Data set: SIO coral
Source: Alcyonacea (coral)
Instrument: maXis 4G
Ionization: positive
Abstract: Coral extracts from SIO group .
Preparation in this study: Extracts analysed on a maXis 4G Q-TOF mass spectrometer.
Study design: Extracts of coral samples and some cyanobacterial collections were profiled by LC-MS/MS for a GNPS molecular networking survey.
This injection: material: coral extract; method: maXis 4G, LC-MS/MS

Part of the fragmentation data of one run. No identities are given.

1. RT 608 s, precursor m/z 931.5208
{"mz": [415.1721, 460.2284, 489.2156, 491.2335, 492.2523, 519.2347, 520.2423, 521.2476, 533.2021, 533.2535, 534.2590, 548.2729, 549.2785, 590.2556, 591.2582, 592.2645, 593.2723, 594.2767, 595.2942, 602.3278, 687.3578, 729.3633, 730.3667, 799.4371, 800.4336, 812.4694, 929.5125, 931.5216], "intensity": [13, 28, 14, 12, 13, 31, 45, 15, 11, 51, 31, 29, 21, 12, 23, 42, 100, 40, 11, 13, 17, 25, 10, 44, 21, 10, 32, 86]}

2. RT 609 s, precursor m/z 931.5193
{"mz": [415.1709, 457.2001, 460.2232, 492.2447, 494.2571, 519.2389, 520.2451, 521.2502, 522.2542, 527.2951, 531.2311, 533.2508, 534.2532, 548.2794, 590.2523, 591.2606, 592.2654, 593.2718, 594.2712, 645.2953, 661.3276, 687.3604, 729.3586, 730.3694, 797.4164, 865.4986, 929.5002, 931.5154], "intensity": [8, 11, 16, 19, 9, 30, 58, 29, 9, 8, 15, 47, 11, 24, 9, 18, 52, 100, 35, 11, 12, 9, 28, 15, 9, 11, 22, 94]}

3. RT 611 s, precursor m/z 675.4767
{"mz": [95.0933, 183.1092, 284.2573, 285.2596, 298.2224, 299.2106, 300.2097, 316.2308, 317.2326, 319.2435, 326.2657, 327.2722, 335.2607, 336.1481, 350.2194, 358.2397, 359.2414, 360.2367, 405.2661, 465.2881, 526.4320, 549.5460, 615.4539, 619.4565, 629.8089, 657.4667, 666.3425, 675.4792], "intensity": [4, 4, 100, 18, 14, 6, 5, 43, 7, 4, 34, 9, 5, 4, 5, 26, 14, 6, 5, 7, 5, 5, 14, 4, 5, 8, 4, 70]}

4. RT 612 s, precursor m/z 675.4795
{"mz": [284.2576, 285.2603, 298.2191, 316.2295, 317.2312, 318.2245, 326.2677, 327.2712, 358.2407, 359.2439, 615.4598, 616.4623, 657.4695, 675.4797], "intensity": [100, 16, 14, 49, 9, 4, 17, 6, 17, 5, 16, 8, 5, 47]}

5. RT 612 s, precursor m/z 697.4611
{"mz": [148.1268, 170.0545, 225.1305, 255.2008, 256.1324, 276.2676, 284.2588, 291.2004, 306.2392, 311.2976, 313.1848, 319.2100, 320.1455, 348.2586, 563.3094, 593.2908, 608.3328, 616.2585, 616.4612, 621.3759, 637.4403, 638.4392, 639.4459, 639.5466, 640.4467, 695.3490, 695.4232, 697.4606], "intensity": [6, 7, 7, 6, 5, 6, 18, 7, 12, 5, 5, 6, 10, 6, 7, 6, 6, 6, 6, 7, 97, 41, 13, 6, 6, 7, 5, 100]}

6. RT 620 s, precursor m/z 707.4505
{"mz": [108.0482, 138.0037, 150.0554, 180.0146, 252.2326, 264.2338, 270.2382, 284.2603, 285.2617, 298.2198, 299.2229, 300.2342, 316.2303, 317.2316, 318.2354, 330.1904, 348.2016, 358.2396, 503.2409, 565.2464, 607.2867, 608.2841, 647.4288, 648.4235, 649.4259, 689.4428, 704.4797, 707.4495], "intensity": [8, 6, 5, 10, 5, 8, 7, 9, 5, 25, 6, 8, 100, 31, 7, 13, 6, 14, 6, 8, 13, 6, 17, 11, 6, 9, 8, 69]}

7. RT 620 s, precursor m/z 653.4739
{"mz": [91.0564, 147.1177, 163.1099, 169.0832, 169.1208, 251.1610, 259.1791, 279.1548, 287.2118, 315.1882, 333.1935, 335.2550, 337.2697, 372.1206, 375.2482, 376.2539, 426.3068, 499.3436, 561.4185, 593.2808, 596.4036, 611.4124, 616.5203, 643.1345, 651.2888, 651.4627, 651.5132, 653.4772], "intensity": [9, 12, 7, 6, 9, 6, 8, 11, 7, 6, 25, 11, 10, 9, 23, 10, 8, 9, 7, 8, 12, 7, 8, 6, 10, 7, 8, 100]}

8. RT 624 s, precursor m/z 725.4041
{"mz": [135.0742, 147.1152, 165.1365, 177.1171, 213.0606, 279.1645, 303.2260, 323.1833, 349.1933, 433.2033, 483.2348, 507.2685, 509.2776, 534.2602, 535.1821, 535.2678, 536.2716, 537.2720, 569.3126, 710.4453, 711.2275, 725.4041], "intensity": [4, 10, 6, 7, 7, 6, 8, 6, 8, 5, 5, 8, 9, 15, 9, 100, 46, 6, 4, 7, 9, 100]}

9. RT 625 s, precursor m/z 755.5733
{"mz": [138.1383, 163.0759, 204.1504, 233.1723, 283.1448, 328.2636, 329.1712, 331.2312, 333.2371, 335.2523, 346.2670, 349.2264, 350.2386, 371.1656, 371.2178, 372.2195, 388.2839, 389.2240, 405.2031, 438.2056, 637.3879, 656.4301, 698.4772, 699.4929, 707.5529, 753.4613, 754.0114, 755.5826], "intensity": [8, 6, 7, 7, 7, 15, 10, 6, 5, 6, 7, 5, 6, 7, 100, 12, 9, 6, 6, 7, 5, 5, 12, 8, 5, 7, 7, 15]}

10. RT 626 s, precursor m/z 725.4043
{"mz": [137.0917, 173.1415, 191.1735, 277.2242, 326.2626, 350.1541, 447.2073, 462.2436, 462.2940, 463.2888, 506.2649, 507.2663, 509.2644, 517.2480, 518.2611, 534.2639, 535.2669, 535.4924, 536.2708, 537.2725, 538.2677, 544.2501, 619.4404, 621.4424, 650.3098, 697.4194, 723.3823, 725.4047], "intensity": [6, 7, 6, 5, 5, 5, 10, 5, 6, 5, 8, 16, 4, 7, 5, 13, 100, 4, 47, 5, 5, 5, 7, 4, 5, 9, 44, 95]}

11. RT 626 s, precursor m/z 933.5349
{"mz": [459.2164, 460.2233, 462.2325, 474.2437, 492.2519, 493.2562, 505.2215, 506.2318, 515.2391, 518.2275, 519.2372, 520.1902, 520.2457, 521.2484, 522.2487, 533.2478, 546.2596, 548.2773, 575.2711, 576.2625, 593.2689, 594.2762, 606.2836, 607.2850, 635.2861, 829.4830, 931.5316, 933.5339], "intensity": [10, 41, 11, 10, 22, 9, 15, 11, 8, 8, 27, 11, 69, 28, 16, 11, 9, 25, 16, 9, 16, 13, 29, 18, 18, 17, 10, 100]}

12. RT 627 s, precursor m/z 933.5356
{"mz": [459.2244, 460.2207, 461.2312, 487.2092, 492.2528, 493.2589, 505.2262, 506.2195, 515.2444, 517.2487, 519.2366, 520.2447, 521.2488, 533.2487, 546.2617, 548.2752, 549.2773, 575.2651, 576.2720, 593.2725, 594.2861, 606.2820, 607.2841, 635.2886, 703.3437, 884.5071, 901.5165, 933.5372], "intensity": [8, 21, 15, 7, 15, 8, 12, 9, 7, 8, 36, 64, 23, 8, 10, 9, 14, 14, 7, 15, 8, 43, 12, 8, 9, 11, 8, 100]}

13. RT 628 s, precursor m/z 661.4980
{"mz": [449.2580, 460.2271, 461.2296, 487.2102, 492.2448, 493.2569, 500.7339, 507.7430, 519.2346, 520.2507, 521.2505, 521.7538, 528.2672, 535.2771, 536.2461, 537.2532, 537.7479, 557.2432, 564.2609, 564.7706, 634.3093, 635.3151, 658.4445, 658.5071, 659.3140, 659.5211, 659.8165, 661.4988], "intensity": [10, 10, 13, 9, 9, 10, 14, 11, 10, 11, 35, 15, 11, 10, 13, 10, 11, 17, 11, 12, 27, 13, 20, 11, 86, 12, 100, 15]}

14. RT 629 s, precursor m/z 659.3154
{"mz": [508.2617, 521.2518, 521.7580, 522.2551, 528.2605, 528.7659, 529.2658, 558.2731, 558.7753, 564.7762, 565.2822, 579.2958, 585.8002, 586.3010, 594.2874, 594.7845, 595.2885, 608.2806, 608.7812, 609.3032, 615.8106, 616.3115, 629.3037, 629.8063, 630.3062, 638.2948, 657.5043, 659.3148], "intensity": [5, 13, 13, 6, 8, 15, 8, 9, 6, 7, 8, 6, 12, 11, 6, 15, 9, 9, 7, 14, 20, 16, 7, 11, 6, 5, 8, 100]}

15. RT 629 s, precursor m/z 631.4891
{"mz": [181.9199, 190.1157, 293.1906, 293.2241, 315.1905, 317.2060, 317.2473, 333.1983, 358.2422, 375.2481, 376.2564, 401.2607, 477.2260, 496.4641, 510.2274, 517.2319, 533.2543, 553.3022, 563.2004, 575.2866, 592.2626, 593.2687, 628.5146, 629.4763, 631.4872], "intensity": [9, 8, 8, 7, 6, 8, 6, 15, 11, 47, 12, 8, 5, 8, 6, 6, 16, 6, 7, 10, 8, 11, 11, 28, 100]}

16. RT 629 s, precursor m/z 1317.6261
{"mz": [563.3022, 564.3002, 573.2849, 578.2875, 579.2858, 591.2986, 606.2438, 633.3105, 634.3056, 649.3003, 650.3056, 651.2527, 651.3168, 652.3033, 653.3250, 659.3211, 659.8195, 660.3209, 665.2971, 666.3127, 667.3155, 669.3253, 1230.6108, 1231.6431, 1285.5955, 1286.6086, 1287.5900, 1317.6292], "intensity": [42, 14, 11, 11, 9, 9, 11, 10, 8, 100, 41, 11, 39, 14, 11, 16, 11, 13, 14, 11, 10, 8, 10, 9, 17, 10, 10, 67]}

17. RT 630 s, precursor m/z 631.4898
{"mz": [121.0257, 121.0980, 123.0795, 159.1162, 173.1297, 180.1810, 237.1543, 276.2020, 293.2121, 314.2036, 315.2043, 317.2541, 333.2009, 335.2205, 357.2378, 373.1550, 373.2319, 375.2523, 376.2508, 504.1796, 533.2488, 552.2758, 575.3032, 592.2809, 593.2719, 627.3175, 629.4727, 631.4883], "intensity": [5, 6, 4, 4, 4, 5, 4, 6, 4, 4, 5, 5, 5, 4, 11, 5, 7, 61, 6, 5, 11, 6, 7, 4, 12, 5, 23, 100]}

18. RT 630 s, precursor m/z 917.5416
{"mz": [462.2358, 492.2481, 519.2332, 520.2429, 521.2424, 522.2722, 534.2599, 591.2674, 593.2766, 594.2800, 603.3024, 609.2815, 659.3145, 659.8289, 703.3442, 732.4005, 773.4275, 802.4780, 830.4922, 831.5021, 882.5192, 885.5173, 886.5208, 887.5251, 913.5092, 914.5153, 915.5248, 917.5396], "intensity": [8, 14, 10, 15, 13, 8, 9, 10, 48, 16, 8, 10, 9, 9, 13, 8, 9, 10, 12, 13, 10, 75, 45, 11, 11, 10, 16, 100]}

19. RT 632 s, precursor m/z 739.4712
{"mz": [276.2324, 300.2189, 326.2669, 329.1992, 348.2482, 414.2129, 619.4299, 620.4312, 621.4318, 679.4515, 680.4600, 681.4466, 682.4520, 739.4720], "intensity": [3, 3, 6, 2, 3, 2, 51, 18, 9, 20, 8, 7, 2, 100]}

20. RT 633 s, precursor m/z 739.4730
{"mz": [326.2664, 348.2490, 414.2081, 597.4460, 619.4294, 620.4317, 621.4278, 622.4329, 679.4503, 680.4528, 681.4497, 739.4720], "intensity": [4, 3, 2, 2, 39, 16, 6, 2, 21, 8, 3, 100]}

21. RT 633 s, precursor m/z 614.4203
{"mz": [107.0415, 272.1992, 273.2121, 275.1949, 276.2080, 294.1874, 317.2479, 318.2536, 533.4316, 554.3952, 555.4020, 612.4702, 614.4182], "intensity": [6, 21, 10, 5, 6, 8, 4, 6, 6, 14, 7, 6, 100]}

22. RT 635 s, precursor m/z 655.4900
{"mz": [239.1692, 335.2587, 375.2461, 421.2115, 491.2050, 507.2369, 507.7485, 521.2512, 523.2373, 528.2642, 528.7615, 536.2552, 537.2469, 537.7502, 543.2412, 543.7625, 550.2724, 557.2476, 557.7367, 558.7766, 564.7759, 567.2629, 594.2809, 594.7894, 595.2986, 652.4644, 653.4727, 655.4849], "intensity": [27, 37, 32, 19, 35, 27, 33, 62, 18, 24, 36, 29, 28, 21, 33, 20, 20, 27, 24, 19, 42, 30, 20, 21, 20, 48, 59, 100]}

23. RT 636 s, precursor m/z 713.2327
{"mz": [266.2455, 284.2539, 298.2168, 326.2686, 327.2691, 358.2385, 459.2152, 519.2475, 520.2435, 531.2407, 575.3030, 592.2659, 602.2881, 611.1657, 612.1649, 613.1607, 634.3129, 635.3188, 653.2067, 654.2163, 655.2090, 657.4659, 671.1855, 672.1881, 673.1812, 674.1898, 711.5453, 713.2310], "intensity": [6, 9, 13, 31, 6, 7, 7, 7, 9, 6, 14, 11, 14, 21, 14, 19, 10, 11, 13, 15, 17, 11, 23, 12, 20, 11, 6, 100]}

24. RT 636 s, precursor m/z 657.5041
{"mz": [375.2448, 491.2047, 492.2114, 492.2488, 500.2239, 503.2462, 507.2365, 507.7404, 521.2540, 521.7585, 528.2656, 528.7604, 529.2598, 536.2446, 537.7537, 538.2505, 543.7482, 550.2545, 557.7526, 564.2657, 564.7744, 565.7882, 567.2561, 585.7964, 594.7911, 598.4312, 655.4797, 657.5018], "intensity": [44, 25, 32, 26, 47, 27, 80, 44, 61, 39, 34, 42, 34, 29, 50, 32, 50, 54, 30, 26, 66, 45, 62, 38, 31, 29, 75, 100]}

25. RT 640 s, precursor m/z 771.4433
{"mz": [166.0448, 180.0614, 194.0763, 213.0421, 226.0511, 245.0334, 274.2089, 276.2282, 298.2169, 320.1989, 330.1923, 348.2490, 349.2543, 354.1887, 380.2200, 413.2013, 414.2094, 415.2107, 416.2050, 446.1815, 651.4012, 652.4026, 653.4042, 711.4235, 712.4257, 713.4199, 714.4297, 771.4436], "intensity": [2, 3, 5, 4, 3, 2, 2, 5, 3, 7, 2, 7, 3, 5, 8, 6, 21, 6, 3, 3, 25, 13, 7, 23, 12, 4, 2, 100]}

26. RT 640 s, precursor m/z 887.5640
{"mz": [459.2137, 473.2277, 487.2472, 488.2514, 515.2424, 516.2468, 519.2535, 531.2391, 547.2686, 548.2554, 549.2458, 575.2628, 576.2660, 592.2656, 608.2646, 609.2694, 610.2706, 825.5295, 826.5347, 827.5436, 828.5377, 885.5501, 887.5642], "intensity": [9, 7, 8, 5, 13, 7, 5, 5, 12, 4, 9, 31, 13, 5, 9, 15, 12, 24, 10, 10, 4, 100, 69]}

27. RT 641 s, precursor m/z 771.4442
{"mz": [180.0620, 194.0784, 213.0457, 226.0503, 240.0658, 268.0956, 276.2272, 298.2174, 320.1994, 324.1617, 330.1934, 334.2356, 348.2519, 349.2530, 358.2398, 380.2221, 413.2022, 414.2091, 415.2106, 416.2031, 446.1832, 651.4022, 652.4033, 653.4045, 711.4229, 712.4219, 713.4241, 771.4427], "intensity": [6, 3, 4, 6, 3, 2, 6, 4, 11, 2, 3, 3, 9, 2, 3, 9, 11, 35, 7, 4, 6, 34, 13, 7, 25, 13, 8, 100]}

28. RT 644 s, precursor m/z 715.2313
{"mz": [284.2534, 298.2201, 316.2292, 326.2672, 327.2655, 358.2409, 359.2395, 363.2503, 459.2108, 460.2229, 533.2529, 539.1410, 575.3029, 576.3043, 611.1661, 613.1599, 634.3155, 653.2177, 654.2170, 655.2074, 656.2066, 657.4695, 671.1784, 672.1810, 673.1871, 713.2323, 713.5275, 715.2319], "intensity": [33, 23, 14, 84, 12, 24, 17, 10, 19, 13, 13, 12, 14, 10, 33, 36, 36, 25, 16, 39, 18, 24, 17, 11, 19, 79, 16, 100]}

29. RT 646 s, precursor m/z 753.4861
{"mz": [148.0393, 203.1330, 298.2214, 299.2241, 326.2752, 330.1932, 358.2413, 359.2376, 360.2408, 531.2346, 573.2849, 574.2914, 575.2919, 619.4288, 620.4377, 621.4324, 622.4292, 633.3091, 634.3078, 635.3165, 679.4424, 680.4528, 690.4443, 693.4609, 749.4594, 750.4653, 751.4558, 753.4852], "intensity": [12, 12, 22, 11, 10, 12, 25, 22, 11, 23, 34, 17, 10, 71, 37, 32, 11, 42, 25, 13, 24, 13, 20, 30, 21, 18, 23, 100]}

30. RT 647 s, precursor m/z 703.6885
{"mz": [106.0591, 108.0753, 150.0955, 264.3299, 284.3283, 285.3321, 298.2945, 312.3141, 312.3688, 313.3728, 316.3082, 317.2832, 317.3123, 326.3453, 344.2843, 344.3483, 345.3477, 354.3882, 358.3307, 386.3687, 465.4020, 643.6509, 644.6558, 646.6639, 685.6762, 686.6782, 687.6396, 703.6879], "intensity": [5, 9, 6, 5, 78, 19, 13, 7, 100, 23, 32, 6, 12, 17, 6, 45, 6, 16, 26, 17, 5, 30, 11, 7, 8, 8, 5, 97]}

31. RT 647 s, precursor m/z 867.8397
{"mz": [533.3888, 592.4170, 593.4250, 594.4280], "intensity": [10, 22, 100, 15]}

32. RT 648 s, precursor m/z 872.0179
{"mz": [533.5252, 534.5282, 592.5693, 593.5769, 594.5803, 595.5821, 872.0165], "intensity": [23, 8, 34, 100, 26, 6, 63]}

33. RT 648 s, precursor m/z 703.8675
{"mz": [108.1033, 149.1000, 162.0862, 298.3701, 316.3887, 317.3926, 318.3869, 358.4204, 359.4319, 360.4153, 386.4682, 387.4731, 388.4718, 433.5187, 476.5677, 582.7853, 592.5705, 633.8259, 634.8295, 643.6852, 643.8149, 644.8187, 645.8252, 661.6635, 685.8448, 686.8534, 701.8716, 703.8691], "intensity": [12, 9, 5, 29, 41, 19, 8, 15, 4, 11, 20, 9, 5, 5, 6, 6, 5, 4, 5, 5, 44, 7, 11, 6, 9, 6, 8, 100]}

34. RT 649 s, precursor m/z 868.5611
{"mz": [533.5243, 592.5671, 593.5762, 594.5790], "intensity": [8, 19, 100, 18]}

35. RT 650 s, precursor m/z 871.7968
{"mz": [533.3901, 534.3931, 592.4189, 593.4266, 594.4303, 595.4302, 871.7958], "intensity": [26, 10, 42, 100, 28, 5, 64]}

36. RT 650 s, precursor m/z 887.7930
{"mz": [459.3291, 460.3381, 473.3522, 487.3707, 515.3740, 516.3820, 531.3741, 532.3834, 535.3674, 539.3734, 547.4060, 548.3777, 549.3916, 559.3648, 575.4114, 576.4108, 591.4080, 593.4285, 608.4175, 609.4240, 610.4275, 827.7533, 828.7607, 829.7453, 869.7687, 874.7766, 885.7780, 887.7928], "intensity": [6, 7, 15, 12, 14, 11, 5, 5, 9, 5, 14, 8, 7, 6, 30, 22, 17, 8, 13, 24, 15, 10, 9, 8, 10, 5, 58, 100]}

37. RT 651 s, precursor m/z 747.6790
{"mz": [121.1356, 205.1339, 223.1465, 251.1494, 252.1534, 269.1636, 270.1718, 284.3255, 298.2894, 300.3053, 308.2180, 316.3035, 326.3448, 342.3251, 358.3252, 359.3270, 515.4509, 573.5395, 575.4910, 632.5638, 635.5236, 684.6910, 685.6891, 687.6446, 689.6037, 744.7170, 745.7166, 747.6781], "intensity": [14, 12, 18, 50, 11, 46, 12, 13, 29, 12, 13, 12, 16, 13, 51, 15, 12, 12, 13, 13, 15, 14, 15, 12, 12, 30, 30, 100]}

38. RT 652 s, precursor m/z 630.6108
{"mz": [275.3304, 373.4145, 375.4218, 448.4704, 491.4374, 508.4844, 509.4963, 516.0256, 529.5191, 530.0176, 535.5059, 544.5151, 545.5252, 551.5562, 558.5255, 565.5446, 566.0527, 566.5585, 569.5405, 587.0875, 587.5894, 588.0930, 588.5916, 600.5932, 611.6135, 627.7924, 628.8065, 630.6134], "intensity": [9, 9, 17, 10, 15, 11, 14, 19, 13, 10, 9, 11, 15, 20, 10, 18, 35, 32, 11, 62, 39, 15, 16, 11, 16, 14, 11, 100]}

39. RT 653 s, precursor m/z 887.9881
{"mz": [459.4400, 460.4431, 473.4564, 487.4831, 515.4862, 521.4983, 531.4990, 533.5101, 535.4865, 535.5247, 547.5289, 548.5276, 549.5090, 550.5090, 575.5358, 576.5391, 591.5472, 592.5377, 593.5595, 594.5450, 609.5610, 610.5662, 825.9294, 827.9512, 828.9394, 829.9462, 885.9672, 887.9881], "intensity": [6, 12, 6, 6, 8, 6, 12, 7, 6, 6, 15, 7, 7, 9, 36, 13, 8, 10, 11, 6, 26, 10, 10, 9, 14, 7, 69, 100]}

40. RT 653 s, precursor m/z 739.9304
{"mz": [140.0648, 144.1537, 145.1695, 152.1047, 189.2027, 216.2375, 233.1874, 244.2475, 246.2287, 251.2098, 261.2626, 269.2292, 290.2762, 306.2916, 308.2961, 309.3040, 316.3828, 317.3845, 318.3933, 344.4185, 398.4213, 438.4910, 509.5484, 550.6660, 571.6586, 677.7913, 736.8335, 737.8259], "intensity": [7, 8, 8, 7, 7, 9, 7, 9, 6, 15, 8, 24, 8, 7, 18, 8, 11, 8, 10, 8, 8, 17, 6, 6, 7, 10, 19, 100]}

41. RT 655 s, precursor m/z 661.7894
{"mz": [179.1556, 191.1421, 197.1732, 225.1904, 296.3658, 301.3604, 346.4147, 406.4564, 437.4302, 489.5548, 503.4563, 507.4820, 517.5062, 537.5210, 549.6115, 550.6177, 551.6107, 563.5551, 601.7379, 602.7401, 657.8874, 658.7791, 658.7990, 659.6337, 659.7737, 659.8404, 660.1426, 661.7872], "intensity": [16, 7, 10, 20, 7, 6, 8, 6, 8, 7, 6, 9, 7, 10, 26, 7, 12, 5, 9, 8, 8, 12, 9, 9, 7, 12, 11, 100]}

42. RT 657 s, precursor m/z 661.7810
{"mz": [151.1487, 161.1362, 179.1533, 189.1414, 197.1753, 207.1626, 208.1674, 225.1832, 226.1847, 227.1898, 377.3764, 378.3772, 437.4238, 489.5538, 490.5492, 491.5676, 549.6010, 550.6061, 551.6005, 564.5654, 567.5360, 601.7243, 610.6139, 658.8153, 659.7683, 659.8234, 660.1329, 661.7812], "intensity": [6, 10, 11, 8, 6, 11, 6, 30, 6, 6, 7, 7, 10, 17, 9, 6, 9, 6, 6, 6, 9, 12, 6, 18, 9, 12, 14, 100]}

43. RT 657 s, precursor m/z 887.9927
{"mz": [461.4525, 473.4596, 474.4567, 487.4785, 504.4838, 515.4910, 517.4749, 531.4926, 535.5154, 547.5255, 548.5366, 549.5183, 550.5116, 575.5396, 576.5444, 591.5413, 594.5576, 608.5508, 609.5580, 610.5651, 825.9236, 826.6764, 827.9412, 828.9377, 829.9564, 869.9673, 885.9734, 887.9907], "intensity": [5, 9, 7, 6, 5, 9, 5, 5, 7, 9, 10, 6, 7, 29, 15, 10, 5, 10, 17, 8, 11, 5, 12, 5, 6, 5, 43, 100]}

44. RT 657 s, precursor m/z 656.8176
{"mz": [133.1258, 161.1376, 179.1557, 189.1454, 197.1728, 207.1629, 209.1682, 225.1829, 264.2475, 282.2671, 333.3654, 351.3815, 355.3814, 356.3875, 357.3769, 358.4087, 377.4483, 432.4403, 467.5605, 507.4851, 513.9899, 535.5216, 545.6274, 547.6382, 579.7365, 598.6907, 607.5809, 610.6050], "intensity": [9, 11, 31, 18, 10, 31, 10, 100, 10, 8, 9, 12, 46, 15, 9, 9, 9, 9, 44, 10, 8, 9, 10, 8, 15, 9, 9, 8]}

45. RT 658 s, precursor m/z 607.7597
{"mz": [133.1513, 145.1556, 209.2057, 441.0931, 452.5158, 461.4485, 467.3794, 469.4414, 481.3598, 481.4113, 495.4300, 532.4996, 533.5076, 540.4482, 541.4944, 551.4878, 553.4641, 554.4656, 568.4866, 569.5031, 570.5112, 575.5793, 576.6007, 583.5592, 604.7349, 605.7569], "intensity": [9, 6, 7, 5, 5, 15, 4, 7, 6, 7, 7, 5, 26, 6, 30, 11, 4, 6, 6, 100, 7, 7, 6, 10, 7, 8]}

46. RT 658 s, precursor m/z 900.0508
{"mz": [117.1480, 203.2255, 255.2869, 261.2922, 279.3116, 520.4937, 533.5140, 534.5015, 548.5441, 563.5282, 575.5402, 591.5404, 592.5516, 593.5585, 594.5580, 595.5746, 609.5579, 610.5666, 622.5834, 623.5844, 624.5912, 661.6207, 811.8325, 869.9701, 895.9941, 897.0493, 897.9478, 900.0435], "intensity": [32, 91, 29, 34, 27, 55, 44, 31, 25, 30, 82, 84, 64, 98, 40, 32, 36, 25, 40, 100, 51, 27, 26, 42, 32, 28, 89, 51]}

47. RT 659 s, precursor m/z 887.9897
{"mz": [473.4599, 487.4895, 515.4893, 517.4974, 531.4888, 533.5042, 535.5076, 543.4948, 547.5320, 549.5099, 550.5108, 575.5363, 576.5369, 577.5378, 591.5380, 592.5520, 593.5602, 594.5601, 595.5378, 608.5523, 609.5623, 610.5662, 825.9223, 826.9265, 827.9405, 828.9417, 885.9711, 887.9904], "intensity": [8, 6, 16, 5, 6, 11, 9, 6, 11, 6, 7, 35, 19, 5, 6, 13, 13, 6, 6, 10, 19, 10, 7, 8, 11, 8, 71, 100]}

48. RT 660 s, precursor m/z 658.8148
{"mz": [161.1373, 179.1570, 189.1449, 197.1742, 207.1635, 208.1664, 225.1820, 226.1873, 243.2047, 264.2507, 305.3061, 316.3465, 337.3595, 355.3828, 377.3676, 378.4428, 434.4559, 445.5376, 467.5583, 468.5731, 489.5473, 546.6317, 547.6407, 565.5096, 579.7263, 634.6129, 656.8019, 658.8160], "intensity": [20, 22, 19, 10, 35, 8, 98, 11, 26, 8, 9, 10, 9, 16, 12, 15, 38, 8, 30, 14, 35, 41, 25, 12, 10, 8, 32, 100]}

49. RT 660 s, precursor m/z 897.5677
{"mz": [175.2168, 197.2089, 203.2226, 417.4361, 520.4934, 521.4935, 533.5072, 534.5089, 539.4979, 548.5374, 549.5391, 591.5426, 592.5478, 593.5558, 594.5576, 623.5811, 660.6434, 755.7687, 812.8710, 813.8802, 865.9269, 867.9240, 868.9141, 893.9773, 894.4849, 895.9571, 896.0211, 897.5748], "intensity": [12, 9, 8, 8, 27, 8, 26, 10, 8, 26, 8, 7, 37, 100, 25, 9, 9, 7, 16, 10, 7, 43, 9, 10, 8, 7, 8, 8]}

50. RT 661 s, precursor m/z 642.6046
{"mz": [107.1133, 131.1161, 225.1300, 284.3260, 298.2861, 300.3051, 301.3073, 302.3040, 326.3441, 348.3318, 351.2872, 382.3354, 560.5839, 561.5613, 582.5108, 582.5679, 583.5749, 584.5804, 640.7178, 642.6037], "intensity": [1, 1, 1, 1, 1, 16, 4, 1, 2, 1, 1, 1, 1, 1, 1, 10, 5, 2, 1, 100]}

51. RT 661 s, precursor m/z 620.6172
{"mz": [108.0733, 135.1485, 150.0944, 261.2825, 300.3057, 301.3084, 302.3047, 318.3195, 360.3409, 361.3442, 362.3395, 560.5818, 561.5861, 620.6140], "intensity": [9, 4, 14, 5, 100, 17, 4, 8, 85, 17, 7, 13, 9, 13]}
